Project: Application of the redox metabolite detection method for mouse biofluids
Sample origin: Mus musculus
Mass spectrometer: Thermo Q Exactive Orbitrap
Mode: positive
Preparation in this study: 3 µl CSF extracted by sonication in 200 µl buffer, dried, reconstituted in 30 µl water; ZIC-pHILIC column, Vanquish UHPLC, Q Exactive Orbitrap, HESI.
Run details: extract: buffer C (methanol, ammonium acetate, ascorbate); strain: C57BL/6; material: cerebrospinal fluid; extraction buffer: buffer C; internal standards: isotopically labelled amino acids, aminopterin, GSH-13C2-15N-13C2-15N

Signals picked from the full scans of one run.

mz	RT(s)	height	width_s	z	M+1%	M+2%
74.060	673	2.9e4	114	-	-	-
620.435	673	2.9e4	26	-	-	-
118.086	673	2.6e4	13	-	-	-
236.113	673	2.5e4	57	-	-	-
434.944	673	2.0e4	18	-	-	-
125.037	673	1.7e4	11	-	-	-
190.050	675	2.6e4	79	-	-	-
181.122	675	2.4e4	28	-	-	-
128.071	675	2.1e4	15	-	-	-
203.143	675	1.2e4	11	-	-	-
309.984	677	7.4e4	28	-	-	-
356.966	677	6.6e4	53	-	-	-
116.053	677	3.0e4	92	-	-	-
179.064	677	2.9e4	77	-	-	-
372.940	677	2.6e4	31	-	-	-
169.086	677	2.4e4	31	-	-	-
427.094	677	2.2e4	9	-	-	-
240.032	679	4.8e4	24	-	-	-
98.984	679	4.6e4	26	-	-	-
127.112	679	3.2e4	35	-	-	-
193.122	679	2.7e4	48	-	-	-
372.951	679	2.6e4	26	-	-	-
435.300	679	2.4e4	18	-	-	-
177.039	679	2.3e4	15	-	-	-
284.981	679	2.2e4	13	-	-	-
505.982	679	1.6e4	11	-	-	-
155.081	679	1.6e4	22	-	-	-
156.102	679	1.5e4	13	-	-	-
145.122	679	1.3e4	11	-	-	-
202.990	682	4.5e4	26	-	-	-
292.972	682	4.3e4	26	-	-	-
380.241	682	4.0e4	55	-	-	-
415.042	682	2.7e4	18	-	-	-
256.010	682	2.6e4	18	-	-	-
620.435	682	2.4e4	9	-	-	-
260.196	682	2.3e4	9	-	-	-
203.183	682	2.3e4	44	-	-	-
157.086	682	2.2e4	28	-	-	-
182.165	682	2.1e4	9	-	-	-
142.086	682	2.0e4	15	-	-	-
358.980	682	1.8e4	13	-	-	-
296.956	682	1.7e4	18	-	-	-
166.046	682	1.7e4	13	-	-	-
308.950	684	5.8e4	26	-	-	-
290.948	684	2.8e4	33	-	-	-
330.932	684	2.6e4	15	-	-	-
125.038	684	2.6e4	13	-	-	-
175.112	684	2.2e4	39	-	-	-
252.123	684	2.2e4	48	-	-	-
223.096	684	1.8e4	20	-	-	-
424.363	684	1.8e4	13	-	-	-
280.162	684	1.8e4	9	-	-	-
154.086	684	1.6e4	9	-	-	-
167.143	684	1.5e4	18	-	-	-
100.024	686	3.0e4	50	-	-	-
314.967	686	2.4e4	22	-	-	-
225.196	686	2.1e4	13	-	-	-
380.937	686	1.9e4	13	-	-	-
120.972	686	1.6e4	11	-	-	-
132.102	686	1.5e4	11	-	-	-
162.929	688	3.5e4	18	-	-	-
204.087	688	3.4e4	37	-	-	-
111.055	688	2.1e4	18	-	-	-
408.272	688	2.1e4	11	-	-	-
168.946	688	2.0e4	9	-	-	-
169.086	688	1.7e4	9	-	-	-
214.032	690	3.3e4	20	-	-	-
220.182	690	2.9e4	153	-	-	-
185.154	690	2.5e4	70	-	-	-
229.235	690	2.2e4	53	-	-	-
217.950	690	2.2e4	9	-	-	-
230.175	690	2.1e4	9	-	-	-
118.068	690	2.1e4	15	-	-	-
482.404	690	2.1e4	35	-	-	-
278.268	690	1.8e4	18	-	-	-
137.071	690	1.7e4	20	-	-	-
131.162	693	3.0e4	134	-	-	-
138.055	693	2.9e4	72	-	-	-
438.378	693	2.8e4	26	-	-	-
122.006	693	2.8e4	20	-	-	-
185.117	693	2.7e4	81	-	-	-
685.201	693	2.7e4	118	-	-	-
226.097	693	2.2e4	33	-	-	-
221.003	693	2.2e4	24	-	-	-
156.987	693	2.0e4	13	-	-	-
448.290	693	1.9e4	33	-	-	-
332.005	693	1.8e4	9	-	-	-
251.070	693	1.7e4	11	-	-	-
485.012	693	1.6e4	18	-	-	-
142.948	695	6.9e4	162	-	-	-
190.924	695	4.0e4	18	-	-	-
265.111	695	2.7e4	26	-	-	-
220.925	695	2.3e4	28	-	-	-
358.981	695	2.2e4	26	-	-	-
276.990	695	2.2e4	11	-	-	-
166.064	695	2.1e4	20	-	-	-
187.133	695	2.0e4	28	-	-	-
112.039	695	1.9e4	13	-	-	-
128.071	695	1.7e4	22	-	-	-
84.044	695	1.7e4	9	-	-	-
